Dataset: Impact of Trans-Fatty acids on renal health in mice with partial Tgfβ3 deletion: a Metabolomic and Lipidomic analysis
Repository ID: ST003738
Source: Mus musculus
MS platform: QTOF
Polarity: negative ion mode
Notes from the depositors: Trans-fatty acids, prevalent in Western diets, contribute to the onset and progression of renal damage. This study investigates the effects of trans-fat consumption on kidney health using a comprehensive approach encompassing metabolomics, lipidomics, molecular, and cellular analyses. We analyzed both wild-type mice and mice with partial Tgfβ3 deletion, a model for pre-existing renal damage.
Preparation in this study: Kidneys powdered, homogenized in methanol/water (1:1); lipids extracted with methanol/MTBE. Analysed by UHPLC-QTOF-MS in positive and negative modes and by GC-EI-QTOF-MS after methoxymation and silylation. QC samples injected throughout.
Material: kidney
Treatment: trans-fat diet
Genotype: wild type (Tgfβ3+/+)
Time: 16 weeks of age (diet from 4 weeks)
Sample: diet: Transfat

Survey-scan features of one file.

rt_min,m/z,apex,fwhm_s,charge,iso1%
0.78,338.108,2.2e3,10,-,-
0.78,287.924,2.1e3,4,-,-
0.78,156.890,2.0e3,5,-,-
0.78,605.094,1.9e3,4,-,-
0.78,142.875,1.9e3,6,-,-
0.78,258.953,1.9e3,6,-,-
0.78,198.884,1.7e3,4,-,-
0.78,271.912,1.6e3,4,-,-
0.78,149.897,1.6e3,4,-,-
0.78,410.101,1.5e3,5,-,-
0.78,236.019,1.5e3,5,-,-
0.78,349.856,1.5e3,5,-,-
0.78,551.173,1.5e3,5,-,-
0.78,191.858,1.4e3,4,-,-
0.78,457.038,1.3e3,4,-,-
0.78,233.046,1.3e3,5,-,-
0.78,144.064,1.2e3,6,-,-
0.78,261.076,1.2e3,6,-,-
0.78,634.117,1.2e3,5,-,-
0.78,148.006,1.0e3,7,-,-
0.78,251.993,1.0e3,9,-,-
0.78,399.899,9.8e2,5,-,-
0.80,159.841,4.2e3,7,-,-
0.80,274.915,3.8e3,7,-,-
0.80,267.944,3.1e3,7,-,-
0.80,235.856,3.0e3,7,-,-
0.80,367.925,2.9e3,7,-,-
0.80,146.981,2.6e3,6,-,-
0.80,221.842,2.4e3,7,-,-
0.80,148.908,2.2e3,7,-,-
0.80,147.029,2.1e3,13,-,-
0.80,313.880,1.8e3,4,-,-
0.80,276.914,1.8e3,6,-,-
0.80,594.146,1.8e3,8,-,-
0.80,237.079,1.7e3,6,-,-
0.80,217.929,1.6e3,7,-,-
0.80,291.901,1.6e3,7,-,-
0.80,409.006,1.5e3,5,-,-
0.80,699.226,1.5e3,5,-,-
0.80,362.937,1.4e3,6,-,-
0.80,216.054,1.3e3,10,-,-
0.80,297.035,1.2e3,4,-,-
0.80,228.986,1.1e3,10,-,-
0.80,800.188,1.1e3,4,-,-
0.80,103.039,1.1e3,8,-,-
0.80,291.004,9.6e2,7,-,-
0.82,187.096,4.1e3,5,-,-
0.82,91.911,2.6e3,10,-,-
0.82,570.172,2.4e3,6,-,-
0.82,363.925,2.2e3,9,-,-
0.82,172.097,2.0e3,5,-,-
0.82,369.922,2.0e3,7,-,-
0.82,365.921,1.9e3,8,-,-
0.82,125.097,1.8e3,10,-,-
0.82,171.102,1.8e3,8,-,-
0.82,180.917,1.6e3,4,-,-
0.82,118.899,1.5e3,5,-,-
0.82,207.068,1.5e3,5,-,-
0.82,289.908,1.5e3,8,-,-
0.82,315.096,1.1e3,5,-,-
0.82,93.908,1.1e3,9,-,-
0.83,178.920,3.9e3,6,-,-
0.83,333.075,2.3e3,14,-,-
0.83,1010.026,2.2e3,7,-,-
0.83,68.996,2.0e3,9,-,-
0.83,87.008,1.7e3,10,-,-
0.83,201.113,1.6e3,8,-,-
0.83,501.206,1.4e3,4,-,-
0.83,544.966,1.1e3,47,-,-
0.83,90.904,1.0e3,6,-,-
0.83,269.083,1.0e3,7,-,-
0.83,225.111,1.0e3,8,-,-
0.83,218.984,1.0e3,8,-,-
0.83,498.289,9.1e2,4,-,-
0.85,132.012,3.5e3,6,-,-
0.85,134.865,3.4e3,15,-,-
0.85,694.956,3.3e3,292,-,-
0.85,644.959,2.4e3,275,-,-
0.85,313.118,2.3e3,6,-,-
0.85,562.221,2.0e3,4,-,-
0.85,144.991,1.9e3,6,-,-
0.85,144.961,1.6e3,11,-,-
0.85,236.097,1.6e3,4,-,-
0.85,342.003,1.4e3,13,-,-
0.85,382.002,1.4e3,4,-,-
0.85,1008.012,1.3e3,7,-,-
0.85,225.054,1.1e3,5,-,-
0.85,269.132,1.1e3,11,-,-
0.85,105.018,1.1e3,11,-,-
0.85,444.030,1.0e3,7,-,-
0.85,213.016,1.0e3,13,-,-
0.85,82.946,9.8e2,10,-,-
0.85,386.062,9.5e2,6,-,-
0.87,197.060,3.4e3,11,-,-
0.87,559.203,2.7e3,9,1,27
0.87,258.039,1.7e3,14,-,-
0.87,137.025,1.7e3,6,-,-
0.87,299.028,1.5e3,7,-,-
0.87,629.135,1.5e3,14,-,-
0.87,343.074,1.2e3,5,-,-
0.87,241.053,1.2e3,12,-,-
0.87,244.031,1.2e3,14,-,-
0.87,311.086,1.2e3,6,-,-
0.87,223.098,1.1e3,11,-,-
0.87,265.111,9.5e2,7,-,-
0.88,322.044,3.6e3,17,-,-
0.88,215.052,3.4e3,8,-,-
0.88,132.867,3.1e3,21,-,-
0.88,128.933,2.2e3,9,-,-
0.88,329.233,1.6e3,6,-,-
0.88,402.025,1.1e3,8,-,-
0.88,186.866,9.2e2,6,-,-
0.90,136.910,3.0e3,44,-,-
0.90,209.085,2.1e3,6,-,-
0.90,327.135,1.7e3,6,-,-
0.90,281.141,1.6e3,9,-,-
0.90,210.911,1.6e3,23,-,-
0.90,169.087,1.5e3,6,-,-
0.90,156.997,1.5e3,49,-,-
0.90,374.165,1.3e3,6,-,-
0.90,255.066,1.1e3,9,-,-
0.90,227.072,1.1e3,10,-,-
0.92,166.920,3.1e3,32,-,-
0.92,346.056,2.5e3,32,-,-
0.92,128.959,1.6e3,10,-,-
0.92,239.116,1.1e3,7,-,-
0.92,246.918,1.1e3,11,-,-
0.92,452.049,9.3e2,14,-,-
0.92,177.040,9.1e2,16,-,-
0.93,357.091,4.1e3,12,-,-
0.93,135.902,4.0e3,41,-,-
0.93,196.055,1.2e3,11,-,-
0.93,186.937,1.1e3,38,-,-
0.93,138.980,9.8e2,24,-,-
0.95,215.129,2.4e3,6,-,-
0.95,280.062,2.1e3,5,-,-
0.95,456.158,1.9e3,14,1,36
0.95,230.944,1.7e3,20,-,-
0.95,196.894,1.6e3,78,-,-
0.95,346.169,1.5e3,6,-,-
0.95,283.068,1.4e3,7,-,-
0.95,208.074,1.1e3,5,-,-
0.95,200.956,9.7e2,24,-,-
0.95,194.942,9.7e2,9,-,-
0.97,244.871,1.4e3,21,-,-
0.97,1031.985,1.2e3,22,-,-
0.97,323.030,1.1e3,24,-,-
0.97,244.962,1.1e3,19,-,-
0.98,163.897,2.6e3,30,-,-
0.98,255.106,2.1e3,7,-,-
0.98,230.854,1.9e3,24,-,-
0.98,229.848,1.3e3,25,-,-
0.98,172.960,1.1e3,35,-,-
1.00,261.873,3.0e3,28,-,-
1.00,165.913,2.1e3,39,-,-
1.00,275.890,2.0e3,21,-,-
1.00,250.146,1.5e3,6,-,-
1.00,1047.937,1.5e3,47,-,-
1.00,255.909,1.3e3,25,-,-
1.00,351.218,9.7e2,15,-,-
1.02,181.065,1.6e3,17,-,-
1.02,341.840,9.4e2,18,-,-
1.02,257.880,9.3e2,22,-,-
1.03,267.114,3.3e3,6,1,26
1.03,558.120,2.0e3,5,-,-
1.03,236.104,1.8e3,5,-,-
1.03,327.181,1.3e3,20,-,-
1.03,459.204,1.2e3,8,-,-
1.03,214.861,1.2e3,23,-,-
1.03,198.918,9.9e2,12,-,-
1.03,342.978,9.5e2,10,-,-
1.05,221.155,1.8e3,5,-,-
1.05,294.181,1.6e3,6,-,-
1.05,147.902,1.3e3,46,-,-
1.07,344.154,4.1e3,6,-,-
1.07,498.291,2.1e3,9,-,-
1.07,195.139,1.2e3,5,-,-
1.07,216.928,1.1e3,22,-,-
1.07,1049.936,1.0e3,118,-,-
1.07,343.249,9.3e2,10,-,-
1.07,227.129,9.1e2,15,-,-
1.08,241.145,2.9e3,6,-,-
1.08,252.161,1.5e3,8,-,-
1.08,328.161,1.3e3,5,-,-
1.08,199.004,9.3e2,19,-,-
1.10,259.022,4.2e3,46,-,-
1.10,365.165,1.7e3,7,-,-
1.13,393.114,1.1e3,17,-,-
1.17,152.904,3.7e3,79,-,-
1.18,61.989,2.3e3,42,-,-
1.18,155.989,1.2e3,84,-,-
1.18,312.226,1.0e3,8,-,-
1.18,329.947,9.7e2,25,-,-
1.20,311.223,2.5e3,13,-,-
1.20,411.106,1.2e3,10,-,-
1.20,102.933,1.0e3,55,-,-
1.22,387.287,1.4e3,6,-,-
1.22,516.273,1.2e3,13,-,-
1.23,164.928,1.8e3,57,-,-
1.23,254.177,1.2e3,5,-,-
